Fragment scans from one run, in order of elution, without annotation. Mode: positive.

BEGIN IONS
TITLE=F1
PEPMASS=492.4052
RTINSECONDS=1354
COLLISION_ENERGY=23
54.9079 537
79.0504 636
173.7852 519
223.0366 543
228.9652 999
END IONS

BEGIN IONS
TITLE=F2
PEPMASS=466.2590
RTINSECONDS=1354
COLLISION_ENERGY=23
96.0577 634
107.9489 445
121.0022 546
143.0849 505
202.0890 999
228.9668 748
265.7809 495
270.2644 510
305.2682 478
END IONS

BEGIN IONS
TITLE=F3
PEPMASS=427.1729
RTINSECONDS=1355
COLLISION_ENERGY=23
67.9648 110
68.9467 110
202.0658 175
218.2030 114
224.2598 117
228.9718 165
427.1719 999
END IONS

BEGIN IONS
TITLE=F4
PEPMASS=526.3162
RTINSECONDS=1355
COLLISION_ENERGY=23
96.8574 449
140.1380 461
202.0658 999
382.0476 519
END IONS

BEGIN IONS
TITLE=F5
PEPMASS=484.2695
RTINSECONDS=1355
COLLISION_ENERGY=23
65.9269 261
80.0840 231
131.1072 231
187.9943 266
218.2224 245
228.9700 303
325.0136 259
330.2702 215
366.0980 250
392.4547 252
399.0009 211
484.2746 999
END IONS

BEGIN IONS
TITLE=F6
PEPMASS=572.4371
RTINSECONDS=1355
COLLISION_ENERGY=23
84.8778 433
89.0599 699
112.9438 459
228.9649 999
277.9871 453
278.9973 382
END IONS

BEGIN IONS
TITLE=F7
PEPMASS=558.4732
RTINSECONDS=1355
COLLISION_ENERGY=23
82.9033 418
88.1107 420
139.8239 365
145.9587 403
203.8988 382
226.2705 430
228.9581 999
228.9735 842
408.2433 419
444.6721 444
519.0507 396
END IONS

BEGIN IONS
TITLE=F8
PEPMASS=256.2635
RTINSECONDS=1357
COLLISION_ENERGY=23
228.9680 6
256.2633 999
END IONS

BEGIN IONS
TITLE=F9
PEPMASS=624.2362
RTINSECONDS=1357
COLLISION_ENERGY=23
228.9656 943
341.1408 999
363.3692 919
552.5631 982
END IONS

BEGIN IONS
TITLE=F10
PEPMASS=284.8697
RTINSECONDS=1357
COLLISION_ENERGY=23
109.1467 816
222.7981 999
228.1006 767
228.9676 809
240.9894 832
254.9726 731
END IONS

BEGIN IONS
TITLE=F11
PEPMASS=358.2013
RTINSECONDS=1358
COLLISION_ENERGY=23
228.9739 825
358.2013 999
END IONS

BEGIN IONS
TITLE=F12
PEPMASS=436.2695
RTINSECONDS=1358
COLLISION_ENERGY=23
98.9428 441
119.0808 411
228.9700 999
305.7687 428
END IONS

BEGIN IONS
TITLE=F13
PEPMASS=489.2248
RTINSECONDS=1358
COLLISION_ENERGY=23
123.1601 31
137.9304 32
154.0176 40
202.0889 68
219.7896 32
272.2224 38
305.1563 38
464.2508 37
473.0109 32
489.2248 999
END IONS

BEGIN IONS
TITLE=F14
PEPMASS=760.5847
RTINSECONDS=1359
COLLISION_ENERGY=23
149.0449 174
154.1707 131
164.9206 163
184.0732 999
202.0889 160
228.9647 151
239.0953 185
281.0524 361
282.0516 147
283.0519 144
299.0622 674
300.0620 247
301.0595 332
355.0699 213
356.0706 153
357.0677 300
359.0284 242
361.0269 210
415.0355 194
416.0340 132
417.0350 186
429.0890 330
430.0885 164
431.0880 527
504.1065 176
505.1059 518
744.3906 133
760.5879 230
END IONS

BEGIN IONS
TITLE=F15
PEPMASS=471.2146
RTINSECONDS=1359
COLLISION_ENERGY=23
133.1256 94
202.0890 193
228.9672 158
351.0361 113
401.8833 111
471.2131 999
END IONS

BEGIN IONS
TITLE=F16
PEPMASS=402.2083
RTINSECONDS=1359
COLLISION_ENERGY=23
75.9349 588
84.0523 618
228.9605 999
262.2264 625
292.7364 664
384.0794 614
END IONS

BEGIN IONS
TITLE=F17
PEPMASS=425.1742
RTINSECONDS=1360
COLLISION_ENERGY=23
54.9317 187
106.0450 195
239.0179 188
296.8732 174
425.1748 999
END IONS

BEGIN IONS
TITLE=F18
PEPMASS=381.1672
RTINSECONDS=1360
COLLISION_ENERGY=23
51.9513 39
81.8736 36
92.0680 33
108.9844 40
141.0049 40
381.1671 999
END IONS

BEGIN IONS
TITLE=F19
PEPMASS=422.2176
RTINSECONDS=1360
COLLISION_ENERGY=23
68.9808 481
70.8978 493
73.8804 476
99.9824 469
114.0856 473
202.0658 753
228.9652 999
413.6655 547
END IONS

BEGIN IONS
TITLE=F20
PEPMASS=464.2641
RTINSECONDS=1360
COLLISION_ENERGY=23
52.0037 785
168.9479 857
208.8299 730
271.7671 789
293.8914 841
382.0128 999
END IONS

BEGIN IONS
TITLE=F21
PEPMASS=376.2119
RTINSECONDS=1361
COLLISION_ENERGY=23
60.0418 214
69.1006 224
113.1173 224
202.0657 395
228.9654 999
344.9539 315
END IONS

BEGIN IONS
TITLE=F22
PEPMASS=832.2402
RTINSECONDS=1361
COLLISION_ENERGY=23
106.8887 72
159.8782 76
164.9206 137
221.0847 144
228.9621 168
239.0954 79
281.0523 131
299.0618 227
355.0703 999
405.2894 81
415.0378 160
429.0875 187
503.1106 77
END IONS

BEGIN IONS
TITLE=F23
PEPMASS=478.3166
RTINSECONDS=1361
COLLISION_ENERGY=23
55.0265 916
129.1598 906
138.0475 894
143.1754 806
156.1491 914
220.7449 971
228.9638 999
END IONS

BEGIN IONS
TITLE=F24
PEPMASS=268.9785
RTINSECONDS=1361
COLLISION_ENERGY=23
51.0242 510
54.9856 529
202.0890 999
208.2661 533
228.9635 679
END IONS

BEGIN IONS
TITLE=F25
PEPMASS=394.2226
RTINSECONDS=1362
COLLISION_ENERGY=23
88.8764 474
115.9309 473
130.1345 491
134.8501 571
171.8950 530
174.8465 489
191.9127 472
198.8569 478
202.0890 920
205.9423 572
228.9632 999
306.9828 516
END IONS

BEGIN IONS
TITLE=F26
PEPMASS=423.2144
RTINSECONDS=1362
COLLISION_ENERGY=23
146.8789 54
228.9597 93
228.9722 58
255.8031 48
266.3001 56
318.7923 59
356.9787 61
363.7897 262
406.2567 52
423.2142 999
END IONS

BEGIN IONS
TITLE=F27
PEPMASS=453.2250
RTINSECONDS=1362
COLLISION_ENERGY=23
50.0627 208
50.9986 232
70.8848 200
145.8820 203
164.9199 262
228.9639 506
256.0391 205
453.2234 999
END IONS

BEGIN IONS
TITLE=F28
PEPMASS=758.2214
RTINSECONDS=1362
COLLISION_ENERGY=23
94.0539 51
149.0377 59
149.0450 117
167.0551 78
188.8850 61
221.0849 148
225.0431 80
228.9631 90
239.0953 146
281.0506 332
295.1033 69
299.0617 999
307.9987 51
341.0182 149
355.0694 421
359.0270 371
415.0364 500
429.0877 726
503.1065 545
623.7447 55
695.9512 60
END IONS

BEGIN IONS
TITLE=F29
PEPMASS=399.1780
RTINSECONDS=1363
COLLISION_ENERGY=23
116.0845 12
206.1769 15
210.7504 13
228.9671 20
257.1523 15
263.2891 14
275.2702 13
326.9058 12
399.1776 999
END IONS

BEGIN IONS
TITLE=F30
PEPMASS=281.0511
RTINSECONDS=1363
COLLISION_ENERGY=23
140.9919 169
177.9719 139
185.0754 154
202.0778 999
218.9722 136
228.9686 165
260.9629 164
281.0516 428
END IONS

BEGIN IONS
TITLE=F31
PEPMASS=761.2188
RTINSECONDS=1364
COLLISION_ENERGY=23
80.9482 165
164.9208 176
184.0730 999
202.0775 714
228.9665 204
299.0635 204
301.0587 199
417.0366 161
432.0842 152
504.1071 157
506.1094 296
581.2118 140
612.3876 126
643.3104 140
END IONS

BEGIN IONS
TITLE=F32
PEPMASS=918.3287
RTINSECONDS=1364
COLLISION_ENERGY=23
202.0776 999
488.1571 208
645.6360 191
705.4791 221
745.4283 205
END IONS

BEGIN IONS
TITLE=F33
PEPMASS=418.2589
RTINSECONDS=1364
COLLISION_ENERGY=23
136.8497 126
202.0776 999
203.7864 152
228.9656 505
403.4066 139
END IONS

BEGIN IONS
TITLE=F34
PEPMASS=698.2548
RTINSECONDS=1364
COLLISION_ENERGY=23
105.0447 174
191.0203 180
202.0776 999
228.9599 287
228.9725 220
245.1466 214
303.3097 197
677.9623 189
END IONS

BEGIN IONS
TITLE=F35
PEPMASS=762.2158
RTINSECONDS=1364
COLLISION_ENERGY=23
184.0731 999
185.0766 187
202.0783 676
228.9598 177
346.2312 120
725.7614 128
END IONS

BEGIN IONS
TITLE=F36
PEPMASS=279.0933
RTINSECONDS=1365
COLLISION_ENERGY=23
68.0801 62
84.8678 61
93.9308 49
99.0839 63
112.0355 49
202.0777 332
221.9733 53
228.9641 110
245.0915 48
279.0934 999
END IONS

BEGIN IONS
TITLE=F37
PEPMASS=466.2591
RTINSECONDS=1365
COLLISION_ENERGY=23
53.0796 164
60.0243 157
69.9108 170
117.9988 178
164.9205 232
202.0775 999
228.9680 393
418.7127 188
END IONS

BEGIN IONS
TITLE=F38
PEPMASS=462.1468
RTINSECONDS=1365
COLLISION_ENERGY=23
53.9491 196
69.0726 204
202.0780 999
203.0821 236
228.9659 777
285.8647 171
411.2473 175
END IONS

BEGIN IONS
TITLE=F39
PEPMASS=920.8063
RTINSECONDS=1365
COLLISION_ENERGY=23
150.0316 164
202.0781 999
203.9237 166
208.0370 155
208.7691 153
227.1608 138
244.2943 149
316.2199 175
527.5955 173
627.0673 183
END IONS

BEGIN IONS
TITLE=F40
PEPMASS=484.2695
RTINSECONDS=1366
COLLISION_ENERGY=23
74.0119 302
132.1268 261
188.0408 282
228.9662 501
240.0030 260
246.0784 297
322.0872 297
386.4352 297
406.2050 305
484.2755 999
END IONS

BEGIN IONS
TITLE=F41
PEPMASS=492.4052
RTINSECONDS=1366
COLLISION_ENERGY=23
62.9018 507
69.8824 518
177.9363 505
202.0891 999
306.1477 594
308.0966 534
355.4312 590
END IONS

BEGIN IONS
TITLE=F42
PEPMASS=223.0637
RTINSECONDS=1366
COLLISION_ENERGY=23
57.0308 178
60.0844 179
173.1131 181
223.0635 999
END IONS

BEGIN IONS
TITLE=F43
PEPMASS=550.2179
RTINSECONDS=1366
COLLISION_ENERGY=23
96.5082 487
101.2937 537
120.3257 496
128.3512 512
162.7888 510
202.0658 999
366.9007 498
500.3735 589
END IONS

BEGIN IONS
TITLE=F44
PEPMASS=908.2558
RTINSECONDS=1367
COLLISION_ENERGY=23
134.1189 568
164.9208 933
228.9619 999
470.5440 544
708.0057 559
725.2572 566
796.5721 583
END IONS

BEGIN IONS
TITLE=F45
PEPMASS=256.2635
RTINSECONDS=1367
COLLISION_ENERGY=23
202.0657 7
256.2634 999
END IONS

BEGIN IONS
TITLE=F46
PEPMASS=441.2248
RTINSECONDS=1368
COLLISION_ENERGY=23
105.9890 25
118.1245 28
163.8335 24
228.9590 45
228.9727 50
267.2331 24
441.2245 999
END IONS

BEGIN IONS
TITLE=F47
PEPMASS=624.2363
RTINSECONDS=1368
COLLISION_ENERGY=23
72.8240 946
93.4636 718
128.4108 888
144.3655 882
166.7850 836
228.9670 870
245.8966 876
257.9327 831
262.4371 999
END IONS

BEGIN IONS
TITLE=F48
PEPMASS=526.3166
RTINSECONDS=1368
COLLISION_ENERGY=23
55.9903 707
199.8776 671
228.9680 999
317.2527 777
346.1230 740
353.1445 878
END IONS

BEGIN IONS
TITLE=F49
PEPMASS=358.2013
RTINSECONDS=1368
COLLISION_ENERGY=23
228.9737 999
239.7686 947
END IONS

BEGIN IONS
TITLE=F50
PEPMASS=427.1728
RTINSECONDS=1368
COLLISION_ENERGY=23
71.9716 132
147.0121 116
205.0235 99
228.9686 466
334.0015 124
427.1729 999
END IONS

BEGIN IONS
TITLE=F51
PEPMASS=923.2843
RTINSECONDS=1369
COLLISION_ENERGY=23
161.2068 57
174.8563 59
218.1690 65
228.9639 99
242.9523 66
291.3238 56
330.8119 59
716.6493 62
923.2839 999
END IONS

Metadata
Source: Homo sapiens
Acquired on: Thermo Orbitrap Exploris 240
Study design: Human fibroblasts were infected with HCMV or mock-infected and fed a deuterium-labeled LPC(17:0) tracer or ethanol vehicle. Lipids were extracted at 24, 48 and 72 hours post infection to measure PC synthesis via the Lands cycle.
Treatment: HCMV infection (TB40/E-GFP)
Strain: HFF-hTERT fibroblasts
Material: cultured fibroblast cells
Time: 48 hours post infection
Project: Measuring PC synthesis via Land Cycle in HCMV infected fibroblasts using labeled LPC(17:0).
